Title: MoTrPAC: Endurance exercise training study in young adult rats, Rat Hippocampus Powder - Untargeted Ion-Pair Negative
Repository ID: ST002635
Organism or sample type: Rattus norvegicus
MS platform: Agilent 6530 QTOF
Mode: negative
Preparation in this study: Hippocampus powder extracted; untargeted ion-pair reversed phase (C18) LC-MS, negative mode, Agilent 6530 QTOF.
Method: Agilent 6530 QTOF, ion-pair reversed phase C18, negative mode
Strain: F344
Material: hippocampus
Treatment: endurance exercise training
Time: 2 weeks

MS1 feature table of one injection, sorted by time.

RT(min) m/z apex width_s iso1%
13.98 882.076 1.2e3 17 -
13.98 719.017 1.2e3 7 -
13.98 919.027 1.1e3 16 -
13.98 1187.073 1.0e3 9 -
13.98 1035.047 1.0e3 16 -
13.98 987.055 9.5e2 8 -
13.98 852.047 8.9e2 12 -
14.00 1139.057 1.3e3 11 -
14.00 802.041 1.2e3 10 -
14.00 1177.066 1.1e3 12 -
14.00 711.029 1.1e3 5 -
14.00 705.022 1.1e3 6 -
14.00 1015.045 1.1e3 18 -
14.00 791.043 9.7e2 10 -
14.00 764.039 9.1e2 14 -
14.00 1107.064 8.7e2 9 -
14.00 847.036 8.6e2 6 -
14.00 942.071 8.5e2 10 -
14.02 1081.718 3.9e3 31 -
14.02 985.009 1.0e3 6 -
14.02 782.047 1.0e3 6 -
14.02 1194.069 9.2e2 10 -
14.02 798.032 8.9e2 12 -
14.02 773.049 8.8e2 9 -
14.03 741.808 3.6e3 61 -
14.03 1133.044 1.4e3 6 -
14.03 1063.047 1.2e3 4 -
14.03 719.030 1.1e3 9 -
14.03 554.006 8.7e2 22 -
14.03 1013.046 8.6e2 7 -
14.05 1123.003 1.8e3 25 -
14.05 1101.053 1.6e3 23 -
14.05 1137.054 1.4e3 9 -
14.05 854.047 1.0e3 10 -
14.05 473.256 9.8e2 7 -
14.05 973.034 8.9e2 8 -
14.05 756.071 8.5e2 9 -
14.07 1163.063 1.6e3 17 -
14.07 1125.053 1.6e3 13 -
14.07 771.052 1.2e3 11 -
14.07 1134.063 1.2e3 7 -
14.07 912.049 8.8e2 15 -
14.08 982.030 1.3e3 47 -
14.08 970.061 1.2e3 17 -
14.08 1144.060 1.1e3 10 -
14.08 880.051 9.3e2 5 -
14.10 571.854 3.0e3 47 -
14.10 1140.057 1.4e3 9 -
14.10 1093.054 1.4e3 11 -
14.10 1001.035 1.2e3 10 -
14.10 965.029 1.2e3 22 -
14.10 449.333 1.1e3 4 -
14.10 948.049 9.8e2 9 -
14.10 1054.044 9.5e2 9 -
14.10 1002.061 9.5e2 10 -
14.10 402.298 9.2e2 7 -
14.12 1166.695 3.3e3 31 -
14.12 1087.054 1.8e3 16 -
14.12 1195.059 1.8e3 21 -
14.12 1197.056 1.6e3 27 -
14.12 1135.052 1.5e3 13 -
14.12 1055.045 1.5e3 19 -
14.12 1113.062 1.4e3 18 96
14.12 1069.061 1.3e3 7 -
14.12 1170.078 1.2e3 10 -
14.12 1186.081 1.1e3 15 -
14.12 1048.066 1.1e3 13 -
14.12 1009.048 1.0e3 5 -
14.12 995.054 1.0e3 7 -
14.12 1006.054 9.1e2 11 -
14.12 399.322 8.8e2 20 -
14.12 979.042 8.6e2 8 -
14.13 826.786 3.8e3 69 -
14.13 953.044 2.1e3 60 61
14.13 1123.031 1.9e3 14 -
14.13 1153.052 1.9e3 9 -
14.13 1075.043 1.5e3 25 -
14.13 1169.051 1.4e3 17 91
14.13 1081.047 1.3e3 18 -
14.13 1124.057 1.3e3 11 -
14.13 1180.073 1.2e3 13 -
14.13 1068.050 9.9e2 4 -
14.13 928.049 9.7e2 8 -
14.13 551.032 9.6e2 9 -
14.13 911.018 9.3e2 7 -
14.15 656.831 3.0e3 65 -
14.15 1129.047 1.9e3 18 -
14.15 1083.044 1.7e3 12 72
14.15 1165.053 1.7e3 21 -
14.15 1105.048 1.7e3 20 -
14.15 1117.046 1.6e3 16 -
14.15 1159.055 1.6e3 22 -
14.15 1145.055 1.6e3 15 -
14.15 1107.051 1.6e3 23 70
14.15 1174.069 1.5e3 20 -
14.15 1127.056 1.4e3 17 -
14.15 936.052 1.3e3 12 -
14.15 1019.045 1.3e3 16 64
14.15 987.043 1.3e3 10 -
14.15 989.040 1.2e3 19 -
14.15 991.029 1.2e3 9 -
14.15 1003.047 1.2e3 29 -
14.15 971.034 1.2e3 18 72
14.15 947.025 1.1e3 16 -
14.15 969.058 1.1e3 9 -
14.15 512.306 9.7e2 14 -
14.15 929.046 9.2e2 16 -
14.15 961.029 8.9e2 6 -
14.17 1149.051 2.1e3 18 -
14.17 1141.056 1.8e3 20 -
14.17 1175.054 1.7e3 22 -
14.17 1039.035 1.4e3 22 -
14.17 1053.040 1.3e3 28 -
14.17 1122.059 1.2e3 18 -
14.17 994.047 1.2e3 6 -
14.17 1079.055 1.1e3 28 -
14.17 974.054 1.1e3 6 -
14.17 542.317 9.3e2 10 -
14.17 1043.094 8.6e2 8 -
14.18 486.876 2.0e3 65 -
14.18 1179.054 1.9e3 28 -
14.18 468.286 1.7e3 17 42
14.18 1193.056 1.6e3 18 76
14.18 1086.053 1.6e3 8 -
14.18 1095.051 1.4e3 24 96
14.18 1041.042 1.3e3 19 -
14.18 1066.060 1.2e3 6 -
14.18 1166.070 1.2e3 10 -
14.18 1027.035 1.2e3 19 -
14.18 143.992 1.2e3 14 -
14.18 1031.043 1.2e3 13 -
14.18 1076.054 1.2e3 16 -
14.18 998.052 1.1e3 15 -
14.18 415.353 9.4e2 11 -
14.20 391.289 2.2e3 27 -
14.20 1143.054 1.9e3 12 61
14.20 1059.049 1.9e3 18 -
14.20 1181.050 1.8e3 21 -
14.20 1183.054 1.7e3 13 -
14.20 1063.037 1.6e3 14 -
14.20 1089.036 1.5e3 28 -
14.20 1099.052 1.5e3 24 97
14.20 1191.057 1.5e3 24 -
14.20 1069.049 1.5e3 10 -
14.20 1133.057 1.5e3 20 -
14.20 1037.047 1.5e3 21 -
14.20 1057.037 1.4e3 14 -
14.20 1058.054 1.4e3 8 -
14.20 1052.055 1.3e3 6 -
14.20 1104.062 1.2e3 13 -
14.20 1023.049 1.1e3 10 -
14.20 1016.055 1.1e3 9 -
14.20 1013.036 1.1e3 15 -
14.20 952.054 9.9e2 19 -
14.21 1167.056 2.2e3 21 63
14.21 1111.055 1.7e3 16 -
14.21 1119.050 1.7e3 21 -
14.21 1049.054 1.7e3 20 84
14.21 1151.047 1.7e3 12 -
14.21 1061.044 1.6e3 21 -
14.21 1136.059 1.6e3 18 -
14.21 1018.043 1.5e3 10 -
14.21 1092.058 1.5e3 13 -
14.21 1067.045 1.5e3 17 -
14.21 1198.070 1.4e3 13 -
14.21 1074.056 1.4e3 19 -
14.21 1172.065 1.4e3 25 -
14.21 1186.063 1.4e3 20 -
14.21 407.266 1.1e3 14 -
14.21 951.030 1.0e3 15 -
14.21 962.061 9.3e2 15 -
14.23 1161.049 1.6e3 27 -
14.23 1082.051 1.4e3 14 -
14.23 1078.037 1.3e3 8 -
14.23 966.039 1.2e3 15 -
14.23 910.997 9.6e2 14 -
14.25 1015.032 1.2e3 10 -
14.25 986.024 1.2e3 11 77
14.25 931.005 1.1e3 8 -
14.25 976.022 1.1e3 10 -
14.25 919.014 1.0e3 7 -
14.25 944.031 9.9e2 4 -
14.26 739.397 2.1e3 7 -
14.26 1128.058 1.7e3 16 -
14.26 1115.045 1.7e3 13 80
14.26 1094.058 1.6e3 13 -
14.26 824.372 1.6e3 6 -
14.26 1152.067 1.6e3 21 -
14.26 1109.036 1.6e3 5 -
14.26 1155.042 1.5e3 15 -
14.26 1120.058 1.5e3 21 -
14.26 1071.044 1.5e3 27 -
14.26 1171.057 1.5e3 27 -
14.26 1145.035 1.5e3 5 -
14.26 1003.034 1.4e3 11 -
14.26 982.018 1.4e3 15 -
14.26 1028.047 1.4e3 6 -
14.26 993.041 1.3e3 32 -
14.26 974.033 1.2e3 6 -
14.26 1068.060 1.2e3 6 -
